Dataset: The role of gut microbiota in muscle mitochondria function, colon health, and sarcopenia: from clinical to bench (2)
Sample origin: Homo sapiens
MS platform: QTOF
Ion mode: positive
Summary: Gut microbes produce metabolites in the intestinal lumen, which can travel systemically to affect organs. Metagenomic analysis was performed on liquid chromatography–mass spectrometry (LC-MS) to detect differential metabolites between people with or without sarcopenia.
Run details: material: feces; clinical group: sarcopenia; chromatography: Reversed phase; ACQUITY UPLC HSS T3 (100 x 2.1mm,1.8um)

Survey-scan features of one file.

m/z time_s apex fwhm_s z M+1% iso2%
332.217 197 6.1e2 3 - - -
262.981 197 3.3e2 12 - - -
68.995 200 3.8e2 7 - - -
273.136 200 3.1e2 2 - - -
521.256 200 9.4e2 3 - - -
516.300 200 8.7e2 3 - - -
224.091 200 4.1e2 2 - - -
188.128 201 1.7e3 3 - - -
138.092 201 6.8e2 3 - - -
156.102 202 1.3e3 4 - - -
210.110 202 1.0e3 3 - - -
359.228 202 3.3e2 2 - - -
279.170 202 8.6e2 4 - - -
265.155 202 8.2e2 4 - - -
250.180 202 4.3e2 7 - - -
495.240 203 1.7e3 3 1 25 -
332.218 203 4.2e2 3 - - -
342.169 203 4.0e2 5 - - -
89.060 203 3.3e2 2 - - -
346.213 203 2.9e2 3 - - -
194.154 204 5.3e2 4 - - -
226.145 204 4.1e2 2 - - -
376.222 204 2.6e2 2 - - -
316.223 204 4.4e2 4 - - -
507.255 205 1.7e3 2 - - -
325.155 205 1.1e3 3 - - -
321.094 205 3.7e2 2 - - -
302.207 205 3.4e2 3 - - -
374.229 205 3.2e2 3 - - -
262.981 205 2.7e2 2 - - -
281.094 205 5.5e2 7 - - -
353.208 205 4.2e2 10 - - -
115.075 205 3.7e2 2 - - -
183.093 206 1.3e3 4 - - -
184.144 206 9.0e2 2 - - -
68.995 206 3.0e2 5 - - -
349.212 206 3.0e2 2 - - -
314.175 207 1.5e3 3 - - -
302.113 207 1.0e3 5 - - -
290.139 207 6.8e2 3 - - -
316.213 207 5.9e2 3 - - -
184.096 207 4.0e2 4 - - -
320.186 207 3.4e2 2 - - -
164.144 207 3.2e2 2 - - -
253.191 207 3.1e2 6 - - -
185.115 207 6.1e2 6 - - -
319.165 207 4.4e2 4 - - -
309.130 207 3.2e2 4 - - -
153.091 207 3.2e2 4 - - -
259.939 207 2.4e2 2 - - -
565.281 208 1.2e3 3 1 28 -
165.090 208 5.9e2 29 - - -
95.085 208 3.5e2 3 - - -
109.065 208 5.0e2 51 - - -
281.138 208 4.7e2 4 - - -
310.237 208 4.6e2 2 - - -
338.967 208 2.6e2 3 - - -
208.169 209 5.4e2 5 - - -
197.117 209 3.4e2 2 - - -
113.060 209 3.6e2 5 - - -
144.081 210 5.5e2 6 - - -
362.197 210 5.3e2 2 - - -
347.196 210 5.0e2 4 - - -
94.041 210 4.5e2 78 - - -
261.160 210 3.3e2 7 - - -
69.994 210 3.0e2 3 - - -
534.311 211 1.3e3 3 - - -
539.266 211 8.3e2 3 - - -
245.186 211 5.2e2 5 - - -
170.117 211 4.6e2 2 - - -
202.180 212 1.8e3 3 - - -
192.065 212 1.7e3 3 - - -
214.048 212 1.7e3 3 - - -
230.012 212 1.2e3 3 - - -
209.117 212 1.1e3 18 - - -
227.127 212 9.8e2 29 - - -
121.102 212 9.0e2 3 - - -
191.107 212 6.6e2 3 - - -
352.212 212 6.4e2 9 - - -
174.055 212 6.4e2 3 - - -
106.505 212 5.4e2 2 - - -
128.050 212 5.2e2 2 - - -
160.076 212 3.9e2 3 - - -
163.112 212 3.1e2 3 - - -
323.149 212 3.0e2 3 - - -
185.109 212 9.1e2 2 - - -
210.111 212 7.9e2 4 - - -
184.144 213 4.6e2 3 - - -
239.089 213 9.2e2 3 - - -
193.122 213 8.4e2 3 - - -
251.126 213 7.9e2 5 - - -
181.085 213 4.4e2 4 - - -
95.085 213 4.2e2 6 - - -
213.112 213 3.3e2 6 - - -
323.158 214 1.0e3 3 - - -
253.144 214 8.0e2 4 - - -
135.117 214 7.7e2 3 - - -
223.095 214 6.8e2 6 - - -
153.091 214 5.9e2 4 - - -
195.138 214 5.8e2 3 - - -
